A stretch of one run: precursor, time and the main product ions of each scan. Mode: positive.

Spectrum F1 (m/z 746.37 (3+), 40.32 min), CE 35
443.34 / 37; 514.31 / 18; 528.80 / 5; 564.43 / 9; 585.17 / 11; 628.64 / 6; 668.33 / 19; 693.44 / 25; 697.39 / 65; 705.48 / 10; 718.32 / 10; 728.11 / 6; 797.35 / 6; 826.94 / 22; 852.37 / 24; 862.23 / 37; 862.94 / 11; 897.81 / 100; 898.44 / 16; 957.37 / 10; 995.84 / 24; 1034.41 / 8; 1038.11 / 6; 1045.33 / 75; 1046.00 / 14; 1056.36 / 35; 1127.49 / 8; 1385.44 / 10

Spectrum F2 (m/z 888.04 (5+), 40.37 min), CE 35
417.24 / 3; 530.03 / 6; 643.09 / 8; 658.18 / 2; 840.17 / 29; 842.82 / 3; 862.17 / 3; 865.10 / 6; 865.87 / 10; 917.52 / 100; 945.19 / 23; 949.52 / 66; 977.77 / 14; 1006.55 / 27; 1052.97 / 3; 1080.23 / 3

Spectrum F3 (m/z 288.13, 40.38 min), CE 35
98.87 / 6; 106.94 / 2; 121.24 / 4; 121.95 / 17; 138.98 / 5; 147.01 / 3; 148.97 / 3; 153.10 / 2; 165.03 / 4; 166.14 / 51; 166.97 / 100; 181.02 / 5; 182.91 / 19; 184.13 / 41; 198.99 / 7; 202.03 / 70; 207.10 / 2; 224.03 / 30; 225.00 / 4; 228.13 / 3; 236.01 / 2; 242.13 / 14; 252.00 / 34; 253.05 / 5; 270.07 / 95; 271.03 / 33

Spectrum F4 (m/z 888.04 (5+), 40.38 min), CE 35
417.22 / 3; 530.04 / 5; 643.09 / 9; 644.24 / 2; 658.15 / 2; 839.76 / 4; 840.37 / 27; 842.88 / 3; 865.12 / 6; 865.90 / 11; 917.62 / 100; 945.25 / 25; 949.63 / 63; 950.63 / 2; 977.79 / 12; 1006.67 / 26

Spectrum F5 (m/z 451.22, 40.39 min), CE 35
189.08 / 21; 230.10 / 3; 235.04 / 4; 263.00 / 24; 289.27 / 3; 330.92 / 4; 347.82 / 2; 358.17 / 8; 376.10 / 100; 433.15 / 13

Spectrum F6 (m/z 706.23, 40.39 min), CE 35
246.10 / 5; 252.09 / 4; 270.17 / 32; 287.05 / 13; 288.25 / 12; 329.21 / 4; 384.19 / 4; 402.24 / 15; 420.19 / 100; 556.28 / 24; 574.24 / 39; 688.30 / 6

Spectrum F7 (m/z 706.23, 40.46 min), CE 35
246.11 / 4; 252.09 / 3; 270.18 / 28; 287.04 / 9; 288.22 / 14; 329.07 / 3; 384.23 / 4; 395.21 / 3; 402.20 / 15; 420.16 / 100; 431.09 / 3; 556.28 / 22; 574.30 / 37; 688.05 / 4

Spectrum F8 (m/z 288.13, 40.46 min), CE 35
98.93 / 5; 118.98 / 3; 121.87 / 21; 139.03 / 4; 148.97 / 3; 153.00 / 2; 165.18 / 3; 166.01 / 35; 166.96 / 100; 180.95 / 4; 183.00 / 20; 184.09 / 37; 199.05 / 10; 202.08 / 61; 207.10 / 3; 224.05 / 28; 225.16 / 3; 228.01 / 2; 236.13 / 2; 242.06 / 12; 252.09 / 30; 253.02 / 4; 270.08 / 74; 271.04 / 33

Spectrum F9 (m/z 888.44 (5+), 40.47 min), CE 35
415.07 / 2; 417.09 / 2; 530.03 / 7; 643.05 / 9; 658.32 / 3; 814.53 / 2; 840.18 / 37; 842.47 / 3; 864.84 / 3; 865.70 / 12; 913.13 / 4; 917.51 / 100; 945.24 / 20; 949.51 / 66; 950.52 / 3; 977.73 / 12; 1006.60 / 27; 1038.74 / 2; 1052.81 / 2; 1080.31 / 3

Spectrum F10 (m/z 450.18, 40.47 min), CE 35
167.30 / 5; 184.91 / 5; 224.67 / 4; 267.56 / 4; 268.20 / 4; 270.16 / 5; 288.10 / 100; 312.00 / 4; 315.29 / 5; 330.13 / 18; 334.10 / 4; 335.31 / 4; 353.72 / 9; 354.32 / 6; 366.34 / 6; 383.94 / 13; 391.27 / 7; 405.15 / 5; 406.25 / 10; 407.14 / 5; 409.45 / 5; 414.07 / 26; 415.25 / 7; 420.21 / 5; 422.26 / 4; 432.09 / 97; 441.00 / 11; 448.23 / 7

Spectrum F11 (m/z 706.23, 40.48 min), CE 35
246.14 / 4; 252.08 / 4; 270.13 / 28; 271.08 / 4; 286.99 / 12; 288.08 / 14; 289.23 / 3; 329.25 / 2; 384.27 / 4; 402.19 / 16; 403.17 / 3; 420.20 / 100; 421.23 / 19; 556.15 / 22; 557.30 / 6; 574.23 / 39; 575.20 / 13; 688.25 / 5

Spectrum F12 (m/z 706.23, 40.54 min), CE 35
246.08 / 5; 252.14 / 5; 270.06 / 35; 286.99 / 12; 288.18 / 17; 384.14 / 5; 395.10 / 3; 402.24 / 15; 420.30 / 100; 431.23 / 3; 556.21 / 23; 574.22 / 40; 688.36 / 3

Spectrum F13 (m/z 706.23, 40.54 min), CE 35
246.13 / 4; 252.15 / 4; 270.16 / 30; 271.13 / 4; 287.01 / 11; 288.17 / 15; 329.15 / 3; 384.26 / 3; 402.26 / 16; 420.17 / 100; 421.24 / 17; 556.15 / 19; 557.20 / 6; 574.21 / 39; 575.24 / 14; 688.25 / 4; 689.27 / 2

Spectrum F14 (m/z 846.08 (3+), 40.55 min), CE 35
443.32 / 28; 514.36 / 27; 587.43 / 8; 658.43 / 16; 678.22 / 15; 686.80 / 9; 707.02 / 8; 713.95 / 22; 751.38 / 11; 759.43 / 8; 778.44 / 9; 796.97 / 65; 797.66 / 13; 824.83 / 17; 870.34 / 10; 888.30 / 38; 935.47 / 10; 976.32 / 14; 1011.91 / 60; 1017.47 / 32; 1034.45 / 9; 1038.48 / 12; 1047.36 / 100; 1145.40 / 28; 1181.12 / 8; 1181.73 / 16; 1195.04 / 80; 1355.58 / 20

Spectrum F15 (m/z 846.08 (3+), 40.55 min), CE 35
443.26 / 35; 514.27 / 15; 658.26 / 23; 668.36 / 8; 678.21 / 13; 713.78 / 10; 751.30 / 9; 759.32 / 10; 764.07 / 11; 769.39 / 9; 778.32 / 9; 797.13 / 100; 870.18 / 8; 888.26 / 41; 898.41 / 8; 976.28 / 10; 981.43 / 9; 1012.13 / 38; 1017.43 / 20; 1034.35 / 10; 1038.54 / 22; 1047.35 / 89; 1047.96 / 36; 1145.77 / 16; 1181.46 / 13; 1195.20 / 68; 1206.47 / 12; 1355.49 / 24

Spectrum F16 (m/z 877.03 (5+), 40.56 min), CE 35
473.15 / 5; 586.17 / 7; 814.40 / 2; 840.17 / 19; 854.47 / 6; 864.90 / 5; 917.53 / 100; 945.27 / 9; 949.54 / 33; 977.74 / 11; 1006.63 / 10

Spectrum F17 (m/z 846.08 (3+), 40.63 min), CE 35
443.30 / 24; 514.38 / 21; 658.25 / 8; 668.40 / 8; 678.20 / 19; 705.16 / 16; 713.87 / 14; 751.23 / 13; 764.08 / 6; 769.29 / 7; 778.41 / 17; 797.06 / 70; 824.71 / 9; 870.43 / 9; 888.24 / 40; 889.37 / 7; 976.50 / 14; 981.42 / 16; 1011.85 / 35; 1017.35 / 21; 1038.46 / 11; 1047.43 / 100; 1050.55 / 6; 1145.48 / 15; 1181.37 / 12; 1195.00 / 56; 1256.42 / 8; 1355.54 / 22

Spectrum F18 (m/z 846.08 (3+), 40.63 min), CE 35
443.28 / 28; 514.35 / 15; 658.21 / 11; 668.33 / 7; 669.43 / 7; 678.17 / 12; 705.37 / 9; 713.85 / 12; 751.47 / 8; 778.60 / 7; 797.15 / 73; 825.04 / 8; 888.32 / 25; 963.24 / 7; 976.58 / 11; 1003.02 / 8; 1012.06 / 39; 1017.30 / 13; 1038.32 / 10; 1038.95 / 10; 1047.56 / 100; 1145.57 / 15; 1181.42 / 15; 1186.22 / 7; 1195.10 / 50; 1256.47 / 10; 1355.43 / 13; 1356.46 / 7

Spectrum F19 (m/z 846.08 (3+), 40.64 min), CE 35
443.24 / 22; 514.21 / 13; 658.15 / 8; 668.35 / 7; 678.22 / 11; 705.29 / 6; 714.02 / 8; 778.37 / 7; 797.20 / 71; 824.94 / 8; 870.26 / 7; 888.31 / 24; 889.27 / 8; 941.04 / 6; 976.47 / 10; 1003.12 / 7; 1012.01 / 33; 1017.32 / 15; 1034.29 / 6; 1038.70 / 11; 1047.61 / 100; 1048.57 / 7; 1145.96 / 10; 1181.36 / 9; 1194.68 / 6; 1195.30 / 48; 1256.49 / 6; 1355.63 / 12

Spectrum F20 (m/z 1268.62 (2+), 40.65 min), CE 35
399.11 / 6; 658.20 / 8; 852.47 / 21; 870.38 / 18; 888.14 / 43; 981.37 / 10; 982.03 / 7; 999.40 / 20; 1017.37 / 44; 1136.28 / 12; 1145.31 / 22; 1152.69 / 7; 1181.42 / 100; 1194.72 / 10; 1238.40 / 18; 1250.35 / 8; 1280.71 / 7; 1337.40 / 18; 1355.52 / 75; 1372.23 / 9; 1415.01 / 6; 1519.56 / 45; 1555.39 / 25; 1648.57 / 92; 1666.54 / 7; 1694.29 / 8; 1878.73 / 7; 1951.85 / 10

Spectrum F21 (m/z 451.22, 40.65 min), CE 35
177.04 / 3; 204.97 / 13; 247.04 / 60; 270.97 / 3; 273.12 / 24; 289.03 / 5; 318.02 / 100; 355.21 / 2; 376.08 / 3; 385.16 / 8; 397.09 / 3; 415.03 / 4; 433.15 / 44; 442.23 / 2

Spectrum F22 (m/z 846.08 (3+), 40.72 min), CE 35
443.28 / 20; 514.38 / 15; 668.35 / 17; 678.35 / 26; 705.40 / 10; 713.84 / 12; 751.49 / 7; 790.90 / 7; 796.98 / 87; 824.81 / 9; 833.62 / 9; 870.47 / 10; 888.31 / 33; 940.70 / 8; 976.37 / 9; 1002.95 / 12; 1011.84 / 40; 1012.72 / 7; 1017.34 / 16; 1027.36 / 8; 1034.55 / 7; 1038.52 / 15; 1047.41 / 100; 1145.31 / 11; 1181.38 / 14; 1195.00 / 44; 1256.55 / 7; 1355.43 / 10

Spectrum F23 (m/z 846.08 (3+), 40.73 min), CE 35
443.26 / 30; 514.19 / 17; 658.27 / 15; 678.40 / 11; 705.39 / 9; 713.89 / 11; 778.18 / 9; 797.14 / 73; 825.04 / 13; 834.05 / 12; 870.31 / 10; 888.29 / 27; 889.45 / 12; 976.51 / 13; 981.36 / 10; 1002.75 / 9; 1011.94 / 45; 1017.26 / 12; 1027.53 / 7; 1038.37 / 9; 1047.55 / 100; 1110.62 / 7; 1145.58 / 18; 1181.41 / 8; 1194.85 / 32; 1195.48 / 27; 1206.49 / 11; 1355.48 / 19

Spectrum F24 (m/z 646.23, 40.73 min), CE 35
217.05 / 29; 253.14 / 36; 276.95 / 45; 295.36 / 27; 313.15 / 48; 331.06 / 66; 362.30 / 58; 399.15 / 29; 443.21 / 31; 448.60 / 32; 458.24 / 33; 474.27 / 39; 484.40 / 54; 492.65 / 30; 494.13 / 29; 498.31 / 33; 500.64 / 31; 515.48 / 53; 517.32 / 35; 564.45 / 48; 581.57 / 47; 586.34 / 31; 610.41 / 31; 614.26 / 27; 621.56 / 31; 622.18 / 37; 628.31 / 100; 636.86 / 47

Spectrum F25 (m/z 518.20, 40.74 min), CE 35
356.14 / 100; 482.26 / 3; 500.24 / 9

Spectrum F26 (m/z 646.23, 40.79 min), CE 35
226.97 / 18; 312.90 / 100; 330.93 / 24; 339.15 / 66; 353.24 / 19; 423.28 / 26; 431.08 / 19; 449.10 / 57; 452.53 / 19; 484.20 / 17; 485.30 / 16; 502.23 / 17; 514.20 / 19; 536.64 / 16; 541.54 / 16; 565.28 / 17; 576.83 / 15; 580.35 / 28; 583.47 / 30; 610.39 / 61; 616.00 / 18; 617.27 / 22; 618.65 / 19; 622.10 / 47; 627.78 / 75; 629.59 / 16; 635.82 / 44; 637.07 / 22

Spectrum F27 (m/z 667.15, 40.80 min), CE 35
443.15 / 5; 461.15 / 17; 467.24 / 7; 485.12 / 4; 509.26 / 6; 520.09 / 3; 527.19 / 3; 541.19 / 3; 559.12 / 31; 563.01 / 2; 577.13 / 3; 613.19 / 22; 631.10 / 46; 649.13 / 100

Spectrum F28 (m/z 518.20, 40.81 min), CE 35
356.16 / 100; 482.22 / 3; 500.24 / 11

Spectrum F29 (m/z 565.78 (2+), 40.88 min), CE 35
197.11 / 5; 286.18 / 36; 387.23 / 12; 403.47 / 8; 429.11 / 12; 445.14 / 6; 474.10 / 12; 499.25 / 6; 503.18 / 6; 510.96 / 10; 512.16 / 14; 521.16 / 75; 528.19 / 19; 529.16 / 8; 547.18 / 78; 547.86 / 55; 565.44 / 9; 603.20 / 11; 638.37 / 6; 657.27 / 18; 684.23 / 7; 702.28 / 7; 744.14 / 31; 813.45 / 8; 827.19 / 55; 831.48 / 23; 845.11 / 100; 1041.10 / 24

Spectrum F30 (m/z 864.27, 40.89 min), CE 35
289.10 / 2; 325.07 / 32; 379.24 / 3; 454.20 / 53; 470.00 / 2; 519.14 / 2; 573.05 / 22; 616.18 / 4; 648.19 / 9; 658.16 / 2; 684.23 / 4; 702.19 / 100; 717.16 / 2; 735.26 / 23; 778.33 / 7; 789.18 / 3; 846.08 / 10

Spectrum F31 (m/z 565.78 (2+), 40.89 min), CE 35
196.98 / 6; 286.09 / 55; 300.01 / 7; 387.27 / 18; 429.11 / 9; 474.10 / 11; 503.37 / 6; 507.29 / 9; 512.19 / 18; 521.11 / 78; 521.75 / 10; 528.13 / 22; 530.22 / 6; 547.10 / 10; 547.87 / 47; 565.39 / 8; 603.22 / 17; 657.04 / 17; 702.31 / 8; 744.17 / 26; 813.45 / 5; 827.12 / 67; 828.29 / 5; 831.24 / 15; 844.51 / 5; 845.11 / 100; 846.08 / 8; 1041.15 / 26

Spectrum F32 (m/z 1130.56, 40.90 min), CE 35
387.16 / 12; 466.94 / 24; 657.07 / 3; 711.88 / 14; 737.47 / 4; 744.33 / 10; 800.91 / 9; 809.25 / 19; 818.02 / 12; 851.99 / 7; 855.39 / 11; 881.31 / 12; 889.04 / 11; 894.68 / 11; 916.19 / 21; 936.41 / 9; 956.54 / 7; 1006.73 / 11; 1014.59 / 24; 1039.58 / 13; 1044.12 / 4; 1091.47 / 10; 1094.29 / 100; 1098.16 / 9; 1107.32 / 10; 1111.91 / 19; 1112.63 / 16; 1118.68 / 32

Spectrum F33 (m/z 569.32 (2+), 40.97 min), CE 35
243.10 / 7; 260.04 / 44; 373.10 / 33; 444.38 / 13; 494.86 / 3; 503.90 / 5; 517.81 / 3; 519.31 / 23; 520.22 / 13; 522.95 / 9; 531.91 / 13; 543.21 / 3; 551.98 / 18; 560.61 / 25; 591.23 / 3; 602.29 / 5; 618.33 / 17; 619.29 / 25; 620.31 / 4; 747.34 / 6; 765.42 / 75; 766.41 / 13; 860.44 / 4; 878.47 / 100; 879.47 / 18; 934.42 / 5; 961.48 / 29; 962.50 / 9

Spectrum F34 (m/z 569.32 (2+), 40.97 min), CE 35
177.02 / 7; 243.12 / 8; 260.04 / 54; 261.09 / 4; 373.07 / 36; 444.27 / 19; 471.08 / 5; 491.94 / 5; 495.00 / 5; 518.10 / 6; 519.42 / 34; 520.27 / 14; 522.78 / 6; 531.98 / 13; 551.67 / 13; 552.36 / 10; 560.64 / 52; 618.31 / 29; 619.23 / 44; 620.39 / 7; 747.35 / 7; 765.39 / 86; 766.45 / 27; 878.45 / 100; 879.45 / 44; 935.44 / 4; 961.45 / 31; 962.47 / 14

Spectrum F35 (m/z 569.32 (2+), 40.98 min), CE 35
177.07 / 8; 243.10 / 10; 260.04 / 52; 260.98 / 8; 373.12 / 41; 374.16 / 7; 375.28 / 6; 444.28 / 20; 494.94 / 6; 519.40 / 28; 520.25 / 17; 522.92 / 10; 532.13 / 22; 552.00 / 19; 560.33 / 23; 561.03 / 36; 602.25 / 6; 618.38 / 24; 619.26 / 39; 620.31 / 13; 765.39 / 78; 766.42 / 36; 767.49 / 7; 878.45 / 100; 879.46 / 49; 880.49 / 13; 961.45 / 41; 962.48 / 19

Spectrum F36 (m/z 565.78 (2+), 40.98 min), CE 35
286.13 / 42; 385.04 / 7; 387.34 / 16; 403.27 / 10; 429.13 / 10; 445.30 / 7; 469.30 / 9; 473.80 / 8; 499.14 / 17; 507.08 / 13; 512.17 / 32; 521.22 / 88; 528.13 / 28; 529.17 / 18; 530.35 / 14; 538.99 / 8; 546.84 / 31; 547.45 / 100; 548.43 / 14; 603.29 / 15; 651.92 / 8; 657.12 / 23; 702.34 / 16; 744.20 / 26; 827.16 / 57; 831.31 / 9; 845.08 / 74; 1041.31 / 25

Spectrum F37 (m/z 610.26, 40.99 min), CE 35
305.16 / 6; 322.19 / 100; 592.23 / 3

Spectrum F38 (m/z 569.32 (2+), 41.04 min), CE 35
177.03 / 5; 243.14 / 8; 260.03 / 51; 373.21 / 33; 444.34 / 16; 495.05 / 6; 504.00 / 5; 519.32 / 29; 520.26 / 14; 522.81 / 7; 531.86 / 13; 551.77 / 28; 552.41 / 5; 560.52 / 36; 591.26 / 4; 602.24 / 6; 618.45 / 30; 619.34 / 27; 747.38 / 7; 765.40 / 79; 766.40 / 15; 860.55 / 6; 878.47 / 100; 879.52 / 22; 916.19 / 4; 934.47 / 4; 961.49 / 26; 962.61 / 7

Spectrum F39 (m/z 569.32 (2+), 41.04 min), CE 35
177.07 / 8; 242.96 / 7; 260.01 / 50; 260.96 / 4; 373.10 / 36; 444.28 / 12; 467.50 / 5; 519.33 / 29; 520.32 / 14; 521.11 / 5; 523.54 / 8; 531.74 / 5; 543.22 / 6; 551.84 / 12; 552.50 / 10; 560.56 / 46; 602.23 / 4; 618.33 / 19; 619.31 / 34; 620.27 / 10; 765.38 / 77; 766.47 / 28; 878.40 / 100; 879.50 / 43; 934.24 / 6; 943.40 / 5; 961.48 / 25; 962.55 / 13

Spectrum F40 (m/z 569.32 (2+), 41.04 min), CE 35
176.94 / 7; 243.13 / 9; 260.03 / 52; 261.05 / 5; 373.15 / 34; 444.38 / 17; 467.45 / 6; 504.05 / 5; 519.36 / 31; 520.32 / 17; 523.03 / 13; 531.99 / 17; 552.10 / 18; 560.33 / 28; 560.98 / 26; 618.41 / 25; 619.30 / 32; 620.27 / 12; 765.41 / 77; 766.40 / 32; 767.58 / 6; 878.47 / 100; 879.52 / 49; 880.59 / 9; 934.25 / 7; 961.46 / 32; 962.51 / 16; 963.54 / 5

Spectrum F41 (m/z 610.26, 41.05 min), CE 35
305.23 / 6; 322.17 / 100; 592.21 / 5

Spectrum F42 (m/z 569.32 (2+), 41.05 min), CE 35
242.95 / 10; 260.06 / 46; 261.04 / 13; 373.13 / 30; 374.12 / 12; 444.31 / 14; 445.33 / 10; 519.40 / 24; 520.34 / 23; 521.25 / 10; 523.41 / 10; 532.64 / 15; 552.22 / 14; 553.15 / 8; 561.03 / 60; 618.39 / 20; 619.35 / 31; 620.34 / 26; 621.30 / 8; 765.38 / 34; 766.41 / 71; 767.47 / 16; 878.48 / 37; 879.50 / 100; 880.52 / 27; 961.63 / 10; 962.50 / 38; 963.43 / 13

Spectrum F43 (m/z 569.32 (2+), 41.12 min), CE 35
177.05 / 6; 243.11 / 8; 260.00 / 54; 286.19 / 8; 287.22 / 9; 373.06 / 31; 444.24 / 16; 494.80 / 5; 517.91 / 5; 519.34 / 32; 520.18 / 15; 522.81 / 9; 531.80 / 10; 551.67 / 15; 552.52 / 5; 560.49 / 31; 618.50 / 33; 619.31 / 33; 620.32 / 4; 747.38 / 10; 765.44 / 83; 766.44 / 12; 878.45 / 100; 879.57 / 19; 934.43 / 7; 943.46 / 6; 961.44 / 27; 962.49 / 10

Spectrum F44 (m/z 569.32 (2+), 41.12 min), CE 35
176.99 / 7; 242.96 / 9; 260.04 / 47; 261.05 / 7; 373.11 / 34; 374.20 / 5; 426.21 / 4; 444.31 / 15; 503.57 / 5; 519.30 / 28; 520.31 / 16; 523.03 / 9; 551.75 / 11; 552.41 / 6; 560.53 / 40; 602.29 / 5; 618.48 / 31; 619.30 / 31; 620.26 / 8; 747.38 / 5; 765.41 / 75; 766.45 / 27; 878.43 / 100; 879.48 / 40; 916.34 / 5; 934.34 / 6; 961.45 / 33; 962.43 / 12

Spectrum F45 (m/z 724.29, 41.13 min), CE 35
280.08 / 3; 317.20 / 4; 446.13 / 49; 465.18 / 21; 576.25 / 13; 594.20 / 100; 706.22 / 9

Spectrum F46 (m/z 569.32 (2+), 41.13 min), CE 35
177.07 / 6; 243.03 / 8; 260.04 / 51; 261.08 / 5; 373.14 / 38; 374.22 / 7; 444.40 / 14; 503.99 / 6; 517.85 / 6; 519.32 / 28; 520.26 / 20; 522.70 / 7; 531.93 / 17; 551.94 / 18; 560.69 / 58; 602.33 / 6; 618.54 / 32; 619.32 / 33; 620.26 / 11; 747.27 / 5; 765.40 / 73; 766.40 / 27; 767.41 / 7; 878.45 / 100; 879.50 / 45; 880.48 / 10; 961.45 / 30; 962.47 / 16

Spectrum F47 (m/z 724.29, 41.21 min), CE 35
317.19 / 5; 446.16 / 48; 465.16 / 20; 576.21 / 11; 594.16 / 100; 706.21 / 9

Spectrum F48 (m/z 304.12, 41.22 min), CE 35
268.03 / 3; 286.05 / 100

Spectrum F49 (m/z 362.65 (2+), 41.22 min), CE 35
121.26 / 3; 164.97 / 7; 178.17 / 3; 182.82 / 10; 206.92 / 3; 216.05 / 2; 230.83 / 5; 241.10 / 4; 263.24 / 7; 267.20 / 3; 282.95 / 4; 285.96 / 3; 297.69 / 100; 298.94 / 13; 306.24 / 4; 313.05 / 4; 314.21 / 4; 316.31 / 4; 317.32 / 4; 320.17 / 5; 327.45 / 2; 343.04 / 3; 344.35 / 29; 345.22 / 12; 345.91 / 4; 353.65 / 44; 463.02 / 4; 492.65 / 2

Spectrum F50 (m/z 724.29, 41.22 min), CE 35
317.10 / 4; 446.15 / 42; 447.16 / 8; 465.13 / 18; 466.24 / 3; 576.21 / 9; 577.19 / 4; 594.20 / 100; 595.18 / 17; 706.24 / 9; 707.35 / 2

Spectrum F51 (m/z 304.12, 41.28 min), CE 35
268.01 / 3; 286.03 / 100

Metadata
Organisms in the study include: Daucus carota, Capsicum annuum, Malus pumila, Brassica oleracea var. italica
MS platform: LTQ-FT (Thermo Fisher Scientific)
Sample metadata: isolate: KDRI2022_SE62_KP008; organism: Capsicum annuum; tissue: fruit
Data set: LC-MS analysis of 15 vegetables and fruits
